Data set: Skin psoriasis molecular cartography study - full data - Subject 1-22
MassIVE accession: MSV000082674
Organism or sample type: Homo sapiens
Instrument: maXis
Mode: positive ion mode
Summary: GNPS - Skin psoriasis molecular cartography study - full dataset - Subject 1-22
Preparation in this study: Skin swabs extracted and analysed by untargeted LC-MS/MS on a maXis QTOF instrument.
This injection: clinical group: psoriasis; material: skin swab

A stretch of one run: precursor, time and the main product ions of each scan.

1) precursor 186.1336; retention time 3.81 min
83.085 5
93.033 6
99.062 7
114.966 4
127.081 4
145.103 11
162.010 4
163.116 100
164.107 6
181.107 5
181.128 20
181.951 5
182.129 9
186.130 62

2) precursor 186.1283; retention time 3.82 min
97.031 7
103.061 5
116.986 4
128.070 6
134.064 9
145.102 11
163.014 5
163.114 100
164.114 11
170.060 5
181.127 30
182.126 12
182.221 4
186.129 53

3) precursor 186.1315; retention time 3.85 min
103.055 4
125.057 3
127.101 3
133.105 5
135.085 3
145.105 15
146.107 5
162.004 5
163.113 100
164.116 6
170.095 3
181.123 43
182.124 5
186.129 51

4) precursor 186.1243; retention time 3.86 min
79.021 14
86.095 8
95.019 17
98.052 11
126.138 12
127.091 23
145.101 47
151.111 17
153.051 10
163.115 100
169.980 11
178.022 14
181.125 16
182.119 12

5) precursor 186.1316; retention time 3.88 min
93.037 9
99.065 7
116.057 4
125.028 6
127.092 13
145.109 15
147.084 9
162.006 9
163.115 100
164.118 8
181.124 9
186.128 64

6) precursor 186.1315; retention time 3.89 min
90.045 12
99.060 8
128.097 6
145.105 5
145.926 8
163.115 84
163.169 2
164.118 8
164.181 3
180.013 8
181.124 56
181.949 19
182.128 21
186.130 100

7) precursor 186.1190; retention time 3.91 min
93.076 7
121.064 6
127.094 16
128.949 7
143.082 8
145.105 25
159.005 6
162.961 8
163.077 8
163.115 100
164.115 31
180.111 6
181.126 49
182.126 10

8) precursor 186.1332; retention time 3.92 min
75.026 12
93.038 7
95.014 10
111.048 6
113.094 7
121.066 7
127.094 32
135.089 6
145.103 17
161.107 8
163.114 100
163.938 6
164.116 9
181.125 46

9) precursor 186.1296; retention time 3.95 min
93.039 5
95.019 4
107.050 6
127.092 4
139.079 3
145.103 13
161.951 4
162.004 2
163.115 100
164.117 23
180.017 5
181.126 26
186.132 83

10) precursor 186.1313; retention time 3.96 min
89.038 4
93.034 6
97.028 5
127.092 6
145.103 11
146.105 4
163.114 98
164.114 22
167.068 3
171.044 5
177.014 3
181.123 21
182.127 9
186.131 100

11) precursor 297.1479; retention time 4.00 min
99.081 21
100.088 15
181.071 15
187.157 20
200.145 14
209.085 21
211.075 15
223.077 13
237.091 41
238.094 16
251.120 26
279.134 34
280.132 22
297.151 100

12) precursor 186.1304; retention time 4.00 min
83.087 4
102.063 4
107.052 6
111.077 5
113.030 5
115.060 5
125.093 7
145.100 13
163.115 100
164.117 26
181.125 45
181.957 7
182.126 9
186.130 71

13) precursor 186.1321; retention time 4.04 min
79.018 3
89.043 4
93.036 5
107.054 4
109.069 3
127.092 4
145.101 11
163.115 100
164.116 18
167.070 4
181.124 36
181.955 4
182.126 5
186.130 77

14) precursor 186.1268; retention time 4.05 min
93.068 5
95.016 4
99.061 4
127.094 6
145.100 5
146.103 4
147.052 5
149.099 4
163.113 93
164.120 5
181.125 48
181.956 5
182.130 4
186.129 100

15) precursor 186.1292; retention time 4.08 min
113.029 9
123.117 12
127.090 19
144.000 7
145.104 33
163.113 100
163.202 2
165.111 8
170.059 8
175.808 2
181.124 45
181.952 11
182.114 8
186.131 64

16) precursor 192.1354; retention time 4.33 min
100.073 8
119.047 18
132.889 6
137.100 6
147.108 6
161.057 7
175.096 6
192.137 100

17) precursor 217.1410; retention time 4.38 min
125.098 11
155.072 18
171.132 15
173.080 13
211.050 18
213.000 25
217.138 100

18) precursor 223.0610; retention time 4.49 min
97.964 6
149.019 24
159.969 16
207.028 16
209.016 9
223.062 100

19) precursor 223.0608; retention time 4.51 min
95.020 33
147.098 36
149.054 16
163.069 17
163.110 17
189.128 26
191.002 14
205.115 13
207.039 52
223.062 100

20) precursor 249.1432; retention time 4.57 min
164.068 23
175.106 18
177.104 29
189.085 31
198.955 26
205.156 18
206.925 35
231.135 15
233.229 22
249.145 100

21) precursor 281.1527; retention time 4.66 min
106.071 72
107.089 71
117.069 67
133.071 65
149.020 61
163.081 54
175.118 70
199.079 51
207.092 45
211.075 100
221.114 58
225.096 62
239.107 63
253.162 45

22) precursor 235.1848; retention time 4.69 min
86.098 100
126.028 33
143.123 6
168.108 6
188.084 32
217.099 11

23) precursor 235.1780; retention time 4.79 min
86.096 20
122.109 6
125.038 5
210.955 9
213.940 4
235.180 100

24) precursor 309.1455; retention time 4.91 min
105.068 44
107.047 41
162.064 89
163.075 100
169.100 48
185.105 47
208.085 45
209.120 43
222.138 46
229.084 47
238.064 54
250.094 69
253.091 42
255.114 56

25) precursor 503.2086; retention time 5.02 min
167.067 31
172.059 49
179.064 29
191.083 31
193.049 40
235.077 33
247.110 41
251.075 49
267.089 31
293.120 67
294.126 29
319.136 39
443.181 39
503.212 100

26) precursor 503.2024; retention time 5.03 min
141.093 41
163.035 56
173.061 62
181.104 47
215.084 38
230.248 82
251.071 54
266.090 51
283.110 38
293.122 100
321.151 38
444.996 45
485.203 40
487.191 43

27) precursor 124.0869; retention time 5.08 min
123.091 8
124.038 54
124.087 100

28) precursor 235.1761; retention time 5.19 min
86.098 11
99.957 1
105.003 3
168.220 1
173.085 4
177.098 4
189.047 3
218.101 2
235.179 100

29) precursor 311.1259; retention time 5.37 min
117.091 14
277.228 9
295.170 10
295.223 5
309.206 19
311.129 100

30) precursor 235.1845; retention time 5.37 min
86.095 100
149.133 55
169.033 36
210.958 45
217.114 34
220.930 9

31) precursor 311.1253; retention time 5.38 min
125.100 10
130.982 2
142.940 20
184.109 10
226.064 7
241.105 6
245.131 8
250.212 5
295.224 10
297.144 10
309.234 6
311.125 100

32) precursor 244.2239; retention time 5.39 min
95.083 6
169.844 1
226.217 6
227.125 5
227.174 4
227.200 25
244.228 100

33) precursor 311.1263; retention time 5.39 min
131.084 15
142.937 17
194.131 13
197.111 18
253.162 14
266.250 22
309.251 4
311.128 100

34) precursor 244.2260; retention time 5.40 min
107.083 5
169.081 4
185.129 6
197.130 6
200.058 6
225.192 6
226.025 3
226.207 5
227.207 10
244.224 100

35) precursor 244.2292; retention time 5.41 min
95.081 13
142.144 3
150.879 3
183.177 6
185.151 10
207.174 10
244.225 100

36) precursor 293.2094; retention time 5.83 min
131.002 21
158.106 29
161.096 16
197.149 17
207.173 20
217.198 22
248.216 37
250.988 20
257.207 17
258.213 25
275.208 38
291.186 22
293.206 100

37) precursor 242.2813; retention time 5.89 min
216.983 14
239.021 14
242.285 100

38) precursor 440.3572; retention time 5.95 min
133.097 18
173.101 18
177.114 17
189.168 20
206.156 22
239.132 21
261.213 18
279.127 20
283.178 29
297.258 18
355.081 19
423.332 100
424.336 32
440.363 54

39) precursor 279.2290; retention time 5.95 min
109.098 54
113.062 83
117.090 42
123.121 69
149.018 52
174.133 55
174.940 58
179.141 37
195.181 48
196.141 54
214.064 57
243.176 47
243.211 100
260.173 46

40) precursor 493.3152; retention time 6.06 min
120.004 9
134.091 12
171.079 11
189.114 18
231.142 12
251.256 9
339.295 12
421.220 12
424.198 10
442.185 8
460.209 11
477.347 9
491.282 15
493.316 100

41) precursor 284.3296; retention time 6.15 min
76.040 4
125.100 7
145.083 4
160.091 4
183.132 4
191.170 2
225.213 2
250.193 2
265.135 2
267.238 5
268.297 5
269.280 5
282.130 2
284.328 100

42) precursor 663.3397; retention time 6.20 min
99.081 3
105.073 2
217.162 2
239.103 5
265.140 2
311.150 3
317.167 3
365.267 2
474.366 3
476.379 4
501.317 2
543.389 10
602.355 3
663.339 100

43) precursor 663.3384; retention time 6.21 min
89.063 3
191.112 3
227.140 4
257.089 3
391.228 3
465.321 3
482.231 3
543.381 9
544.396 3
562.403 3
573.304 3
643.472 3
661.342 3
663.337 100

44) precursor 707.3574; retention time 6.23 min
169.118 6
227.142 7
245.136 7
315.196 9
379.233 6
425.247 8
587.403 12
588.419 7
605.446 15
628.498 6
664.066 6
678.955 6
705.394 7
707.361 100

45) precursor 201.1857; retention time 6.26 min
89.063 100
119.069 79
196.944 61

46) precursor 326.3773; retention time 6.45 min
95.020 63
99.080 65
126.097 46
129.069 37
141.055 39
158.068 84
173.099 40
238.050 70
272.775 17
295.861 17
309.278 50
311.223 42
324.260 100

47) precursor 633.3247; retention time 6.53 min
159.112 3
177.113 3
193.115 3
197.078 3
203.146 3
303.130 3
363.215 3
373.275 3
473.315 3
514.373 4
515.396 3
617.408 4
631.412 3
633.323 100

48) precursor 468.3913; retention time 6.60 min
86.096 5
89.062 9
90.066 5
95.093 4
133.080 4
135.118 4
213.226 4
237.135 5
283.173 14
363.303 4
451.364 100
452.368 17
453.370 9
468.393 74

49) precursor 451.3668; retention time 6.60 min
89.064 43
107.048 47
109.100 46
133.084 82
139.048 51
143.104 43
163.111 42
177.115 100
179.016 48
221.129 65
229.073 41
239.151 55
283.167 61
397.265 42

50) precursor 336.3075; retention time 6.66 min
89.058 31
111.114 24
133.083 54
134.086 19
151.098 31
161.129 25
174.132 11
195.110 8
213.218 25
252.942 15
257.252 23
296.163 24
319.295 100
320.283 31

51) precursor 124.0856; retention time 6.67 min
120.979 6
124.086 100

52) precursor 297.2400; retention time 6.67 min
111.119 7
165.122 8
175.098 10
183.137 8
195.173 3
200.978 7
239.237 6
263.237 5
276.266 9
295.117 5
295.217 6
295.260 6
297.239 100

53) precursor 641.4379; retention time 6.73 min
107.084 34
195.121 29
237.120 34
251.103 30
322.217 29
335.236 75
407.322 39
453.345 61
458.342 34
471.324 29
623.435 100
639.344 35
639.412 32
641.442 46

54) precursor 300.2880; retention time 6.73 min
97.067 8
98.105 9
101.070 8
109.104 9
135.125 11
165.122 7
179.145 12
183.097 7
194.160 9
245.224 11
263.234 32
281.244 18
283.263 18
300.286 100

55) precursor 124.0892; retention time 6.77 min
114.975 5
124.086 100

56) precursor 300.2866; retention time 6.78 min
90.090 13
123.116 13
135.118 18
179.129 15
197.153 14
239.240 14
248.239 14
263.252 14
283.199 12
283.263 50
284.270 20
288.161 18
289.965 15
300.288 100

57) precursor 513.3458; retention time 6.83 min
89.062 35
97.065 30
125.093 30
129.059 40
133.083 55
164.076 30
175.110 28
183.032 28
311.298 39
397.271 62
435.374 100
453.367 26
497.358 28
511.352 44

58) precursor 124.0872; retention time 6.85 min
123.041 4
123.078 9
123.105 5
124.035 17
124.088 100

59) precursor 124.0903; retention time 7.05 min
123.092 10
124.038 33
124.086 100

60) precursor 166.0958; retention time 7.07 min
109.099 11
120.078 19
124.087 46
166.099 100
